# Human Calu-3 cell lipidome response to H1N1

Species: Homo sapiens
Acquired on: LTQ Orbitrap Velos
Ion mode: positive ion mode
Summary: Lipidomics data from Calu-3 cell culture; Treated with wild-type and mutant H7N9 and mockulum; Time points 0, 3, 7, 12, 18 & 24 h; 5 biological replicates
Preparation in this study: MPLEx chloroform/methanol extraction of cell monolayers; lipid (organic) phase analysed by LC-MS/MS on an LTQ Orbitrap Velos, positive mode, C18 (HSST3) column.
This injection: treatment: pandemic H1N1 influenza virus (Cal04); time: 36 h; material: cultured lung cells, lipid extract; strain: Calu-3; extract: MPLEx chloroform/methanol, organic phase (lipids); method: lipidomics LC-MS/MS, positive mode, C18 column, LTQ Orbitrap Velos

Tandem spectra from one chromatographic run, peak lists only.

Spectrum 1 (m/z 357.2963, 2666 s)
strong (>30%): 115.0377 227.9226 316.8546
medium (5-30%): 95.0845 121.1006 133.0486 237.9184 267.9656 276.8102 287.0031 294.1521 326.8496
weak (<5%): 129.9292 133.0989 157.0974 166.8234 175.1278 268.9947

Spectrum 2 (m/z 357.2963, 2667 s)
strong (>30%): 114.9903 245.1117
medium (5-30%): 113.1271 133.0646 227.1370 339.2668 340.1730
weak (<5%): 243.1654 255.2202 275.0064 283.1319 297.2503 301.2135 314.0055 348.8174

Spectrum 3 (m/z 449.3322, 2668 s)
strong (>30%): 393.1867 431.2591 432.1564
medium (5-30%): 123.0494 194.9831 221.2337 279.2708 285.0980 309.1990 311.7513 324.2355 325.0985 332.3233 345.3859 361.1826 364.3844 365.1734 371.2853 372.9430 389.3021 391.3822 404.2755 405.2342 413.2417 425.4230 433.1746 440.7208
weak (<5%): 109.0601 167.1134 203.0870 215.1940 255.2879 322.2654 326.0124 408.0306 411.4072

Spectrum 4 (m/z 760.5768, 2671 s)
strong (>30%): 183.9983 742.5968
medium (5-30%): 575.6100 619.5491 743.4919
weak (<5%): 505.1842 547.3243 701.6525 702.5468 741.7941

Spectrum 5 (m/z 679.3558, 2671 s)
strong (>30%): 184.0712
medium (5-30%): 133.0844 185.0748 309.2730 330.3032 475.8122 604.1476 653.5549
weak (<5%): 182.7994 215.9207 345.1144 360.7574 376.0441 378.1211 422.2903 478.1010 618.5441

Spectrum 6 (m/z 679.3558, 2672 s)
strong (>30%): 661.6115 662.4659
medium (5-30%): 183.1613 184.1481 309.3116 325.2904 329.2592 353.0992 388.1938 395.2843 449.3904 453.3486 455.4013 493.1948 500.4650 505.4229 517.3583 566.1194 585.3724 586.2808 593.4649 603.9994 605.5132 619.2510 623.4601 632.8423 635.8848 644.8671 645.5410 647.4529 657.2867
weak (<5%): 233.0439 491.4377 516.4987 519.5158 597.4953

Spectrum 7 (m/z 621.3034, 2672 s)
strong (>30%): 621.3019
medium (5-30%): 215.1402 223.0490 271.2022 279.1109 335.1731 433.1486 453.1171 509.1785
weak (<5%): 121.1002 147.1151 159.0784 189.1621 193.0387 197.1289 213.1613 227.1977 228.2011 231.0744 231.1700 239.0445 241.0611 241.1917 243.1713 244.9944 281.1266 295.1053 297.1222 321.0257 377.0869 397.0544 565.2444

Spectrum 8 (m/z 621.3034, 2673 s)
strong (>30%): 509.2619 565.2726
medium (5-30%): 241.1074 271.1148 279.1302 335.2390 433.1418
weak (<5%): 215.1367 243.1998 295.1326 377.1813 453.0992 566.1685 604.4276

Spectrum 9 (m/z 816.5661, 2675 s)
strong (>30%): 184.0710
medium (5-30%): 124.9360 185.0741 219.1720 264.2654 424.2720 461.1982 463.2139 479.2085 481.2231 816.5582
weak (<5%): 124.9986 142.9470 176.9900 198.9717 220.1740 416.2805 423.2675

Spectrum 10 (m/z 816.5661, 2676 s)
strong (>30%): 461.2309 463.2301
medium (5-30%): 183.9792 479.2801 481.2897 492.4551 798.7468 799.6503 816.5597
weak (<5%): 423.4310 424.3957 461.9865 464.2440 597.5331 598.5264 654.6381 757.5149 789.6100

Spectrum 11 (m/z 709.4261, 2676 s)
strong (>30%): 184.0708 262.2493
medium (5-30%): 133.0842 146.9799 185.0752 186.0746 250.2500 263.2535 280.2604 526.4511 530.5169
weak (<5%): 99.0771 110.0571 143.0877 192.8783 220.9102 319.7390 375.9395 678.9838

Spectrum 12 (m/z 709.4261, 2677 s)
strong (>30%): 482.4014 483.4152 528.6239 649.4258 691.5946
medium (5-30%): 184.0911 228.2213 234.0922 239.1035 262.2859 331.1997 437.3090 451.3315 453.2442 517.3347 521.2852 527.3387 529.6158 539.7339 546.6176 574.6279 611.5483 625.2134 633.3808 650.5487 652.3752 673.5713 677.3928 687.3193 689.6316 690.4956 692.4646 700.2628
weak (<5%): 421.1991 530.6426 624.4878

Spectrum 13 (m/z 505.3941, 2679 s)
strong (>30%): 487.3868 488.4148 497.0401
medium (5-30%): 207.1494 251.1810 269.1992 297.2228 357.1013 391.3254 417.0374 419.9005 439.1637 443.3361 445.2319 446.2941 447.2703 459.3587 463.2303 469.3426 473.3820 489.1495
weak (<5%): 169.1671 217.2457 235.1564 280.9617 293.2726 345.3282 351.0233 365.2451 378.2308 406.0615 413.2653 434.1607 448.4838 451.6786 470.2477

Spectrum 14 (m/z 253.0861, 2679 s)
strong (>30%): 108.9253 116.9666 168.9818 195.0334
medium (5-30%): 95.0845 109.0999 123.1152 126.9356 132.9612 150.9540 150.9716 192.9998 196.1673 211.0278 229.9207 235.2013
weak (<5%): 97.0995 100.0247 132.9078 133.0999 135.1144 137.0947 137.1304 195.0981 197.1158 217.1567 217.1913 219.2237 235.1448 235.1611 239.9142

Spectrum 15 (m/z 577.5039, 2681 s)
strong (>30%): 95.0845 97.1001 109.0999 121.0998 135.1152 577.5040
medium (5-30%): 93.0688 96.0878 98.1035 107.0843 108.0879 110.1034 111.1156 112.1183 122.1031 123.1154 124.1186 136.1186 137.1307 138.1347 139.1104 149.1306 150.1340 151.1459 153.1253 163.1457 219.2079 220.2113 237.2184 238.2215 247.2397 248.2421 265.2494 266.2527
weak (<5%): 111.0791 125.0942

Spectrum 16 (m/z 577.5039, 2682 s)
strong (>30%): 135.0256 237.0970 238.1240 265.2158 266.2202 322.3045 502.5759 559.3079 560.3963 568.7749
medium (5-30%): 121.0816 123.0989 137.0915 149.1059 150.8414 181.1432 184.0677 220.2547 239.1556 247.2890 249.1743 267.2836 293.2465 294.1681 306.9569 321.2768 486.0109 503.5794 513.5293 517.2076 518.5631 519.4465 520.6223 524.5189 561.4170 569.5031

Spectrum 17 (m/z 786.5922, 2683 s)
strong (>30%): 184.0710
medium (5-30%): 350.1667 568.3304
weak (<5%): 124.9983

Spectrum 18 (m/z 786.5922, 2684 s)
strong (>30%): 183.9929 568.3425 768.5756
medium (5-30%): 350.1943 569.3267 601.5834 645.4150 727.5471
weak (<5%): 184.8358 476.2267 520.3537 522.3207 569.9691 603.6465 627.3765 725.6848 730.5590 743.4935 769.2428

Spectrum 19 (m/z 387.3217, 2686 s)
strong (>30%): 95.0845 97.1001 105.0687 109.1000 123.1154
medium (5-30%): 111.1156 121.0634 137.1308 151.1464 249.2547 267.2651
weak (<5%): 93.0689 103.0532 125.1312 165.1615 179.1768

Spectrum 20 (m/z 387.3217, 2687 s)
strong (>30%): 267.2500
medium (5-30%): 105.0502 249.2301 369.4027
weak (<5%): 97.0840 109.0850 111.1158 123.0654 137.1381 151.1039 165.0788 265.2523

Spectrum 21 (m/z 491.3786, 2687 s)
strong (>30%): 98.9832 155.0085
medium (5-30%): 97.8828 99.0528 103.9924 111.0242 124.9975 195.0352 224.9760 305.3676 318.6896 401.7115 441.1230 464.7076

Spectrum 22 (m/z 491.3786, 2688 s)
strong (>30%): 155.0164 403.1239 431.2994 445.1984 473.4247 474.3131
medium (5-30%): 163.1802 171.0006 253.2841 270.1581 280.2577 308.3011 319.2516 321.2229 323.0704 341.2557 389.4362 391.2148 392.1769 401.1927 404.8332 409.3142 415.0576 433.2055 434.2744 446.4302 447.3290 449.7360 453.4470 454.9962 456.5003 463.7589 475.3821 482.4233
weak (<5%): 109.0604 189.1062

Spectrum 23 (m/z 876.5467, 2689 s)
strong (>30%): 817.9764 818.6924 858.6873
medium (5-30%): 286.6971 301.1037 311.3602 456.4823 473.5264 492.2747 562.7874 577.7003 589.5385 603.6758 606.2631 619.4979 632.3839 634.6512 639.5431 658.3518 659.5935 691.5273 709.8622 714.2509 718.4614 731.4869 757.0042 774.6056 779.0172 782.8577 789.5978 791.6255 817.1854 832.7709 846.9578 847.7684 859.7056

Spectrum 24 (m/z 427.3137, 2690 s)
strong (>30%): 101.0586 111.0427 129.0530 427.3130
weak (<5%): 123.0705 141.0446 147.0629 202.2073 223.8544 273.3104 364.8822 409.3101

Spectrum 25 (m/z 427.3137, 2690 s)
strong (>30%): 269.1551
medium (5-30%): 129.0035 287.2531 409.3689
weak (<5%): 111.1194 141.1258 410.2832

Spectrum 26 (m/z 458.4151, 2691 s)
strong (>30%): 174.1469 325.3066
medium (5-30%): 98.0954 116.1058 156.1365 458.4150
weak (<5%): 114.0902 440.4051

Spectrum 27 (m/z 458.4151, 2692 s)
strong (>30%): 174.0857 325.2725
medium (5-30%): 156.1192 440.4363
weak (<5%): 326.3000 441.3185

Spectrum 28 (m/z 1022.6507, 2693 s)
strong (>30%): 1004.7231
medium (5-30%): 518.6082 698.6340 842.6569 860.7064 903.5837 937.5090
weak (<5%): 463.1797 536.5555 601.3334 640.6357 853.7513 867.5026 879.6123 904.6804 959.4822 963.4758 964.6021 1005.7650 1018.9622

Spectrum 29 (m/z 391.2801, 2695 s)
strong (>30%): 113.0885 148.9700 279.1339
medium (5-30%): 167.0479 261.1480 373.3414
weak (<5%): 251.0916 260.2664 278.2127 374.1252

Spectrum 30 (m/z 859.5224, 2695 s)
strong (>30%): 184.0710 283.0154
medium (5-30%): 185.0745 269.2236 284.0191 285.0194 313.2707 577.5031 599.4902
weak (<5%): 95.0842 190.2012 203.9048 216.2053 247.0987 262.2499 312.7959 361.2735 535.3521 560.2317 575.5022 576.4894 599.7721 619.9391 715.2518 746.3115 817.5018 859.5314

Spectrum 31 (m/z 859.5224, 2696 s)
strong (>30%): 282.9808 599.5191
medium (5-30%): 284.0020 285.1043 343.1426 517.5812 521.3046 534.4844 576.6322 577.6670 598.5632 674.6029 841.5664
weak (<5%): 184.0539 313.1794 339.2473 423.9802 503.2000 505.2270 516.8378 523.2087 524.0350 535.4550 597.3510 603.6261 667.5861 697.5222 718.5896 724.5436 772.9501 781.7056 800.9064 801.6425

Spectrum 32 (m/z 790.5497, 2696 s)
strong (>30%): 184.0277 605.6333 649.6190 731.4272 772.6150
medium (5-30%): 186.1093 509.2574 591.3467 607.5687 656.6688 662.4722 680.5375 708.4357 717.3557 728.5964 747.6477 754.6650 773.7694
weak (<5%): 253.7797 297.0439 299.1456 322.3192 370.2194 376.2476 464.3682 543.9956 552.3907 624.4421 648.3311 667.9445 693.5225 695.4015 696.4349 747.0458 763.6625 777.7169

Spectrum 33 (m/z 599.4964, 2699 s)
strong (>30%): 95.0845 313.2698 599.4955
medium (5-30%): 91.0532 93.0688 97.1001 105.0687 107.0844 109.0999 117.0685 119.0842 121.0998 123.1154 131.0840 133.0996 135.1152 137.1310 145.0996 147.1150 157.0995 161.1304 171.1147 203.1767 239.2340 269.2238 367.2798
weak (<5%): 97.0638 111.1156 123.0786 129.0686 143.0839 159.1147 175.1455 185.1294 257.2438 311.2553

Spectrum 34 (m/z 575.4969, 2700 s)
strong (>30%): 95.0845 109.1000 121.0998 135.1152 575.4960
medium (5-30%): 93.0689 97.1001 107.0843 111.1155 123.1155 137.1308 149.1305 151.1463 153.1254 163.1463 219.2081 237.2183 247.2390 265.2489
weak (<5%): 91.0530 97.0639 99.0795 111.0792 113.0944 125.0946 125.1311 127.1108 133.1000 139.1102 141.1261 161.1311 165.1621 175.1463 177.1611 239.2331 263.2331

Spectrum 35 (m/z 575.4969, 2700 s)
strong (>30%): 237.1236 265.2063 501.4000
medium (5-30%): 121.0826 123.0531 134.9875 137.0868 149.0672 151.1182 163.1308 165.0897 191.1598 219.1954 238.1706 239.1557 247.1949 263.2010 266.2196 293.2508 319.3105 321.3406 339.3441 483.4811 519.4495 557.4359
weak (<5%): 125.1137 147.0547 159.0781 173.0939 177.1329 179.1585 195.1890 211.1150 245.2198 322.4016 502.5469

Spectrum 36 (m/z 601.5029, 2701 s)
strong (>30%): 313.2668 314.2250 315.2346
medium (5-30%): 270.2086
weak (<5%): 137.1047 159.1849 162.1603 176.1823 177.1036 187.1955 203.0764 204.2068 214.2104 221.2225 246.1775 265.0461 269.0984 271.2140 287.3176 317.3347 339.1972 344.3581 345.2938 351.4326 368.3365 389.4572 425.4696 538.2075 545.5610 557.0190 591.9689

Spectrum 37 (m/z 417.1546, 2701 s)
strong (>30%): 417.1541
medium (5-30%): 147.1152 228.9998 361.0926
weak (<5%): 91.0533 117.0089 133.0998 147.0188 159.0787 161.1305 165.0293 189.1616 210.9893 215.0808 215.1403 223.0492 241.0591 271.2026 279.1113 305.0303 353.1836

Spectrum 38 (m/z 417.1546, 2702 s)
strong (>30%): 279.0815 335.1698 361.0863
medium (5-30%): 215.0772 223.0617 229.0237 271.2294 304.9764 399.1541 400.2894
weak (<5%): 159.0477 165.0364 187.1292 193.0123 297.2225 353.3599 362.1382 381.3453

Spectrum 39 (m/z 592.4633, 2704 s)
strong (>30%): 364.2923 451.4791 574.5204 575.4756
medium (5-30%): 184.0539 229.2079 279.1669 280.1986 313.2971 385.2766 505.4800 531.3186 533.4381 534.7388 557.3100 573.6629
weak (<5%): 171.0702 227.0810 270.1355 281.2992 322.2181 365.0905 399.2710 419.1635 453.1597 494.5518 511.3484 513.2748 514.7924 515.5129 516.3279 517.5975 518.4105 548.6107 569.5161 583.5881

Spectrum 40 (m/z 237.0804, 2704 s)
strong (>30%): 116.9667 195.0336
medium (5-30%): 134.9770 237.0800
weak (<5%): 152.9872
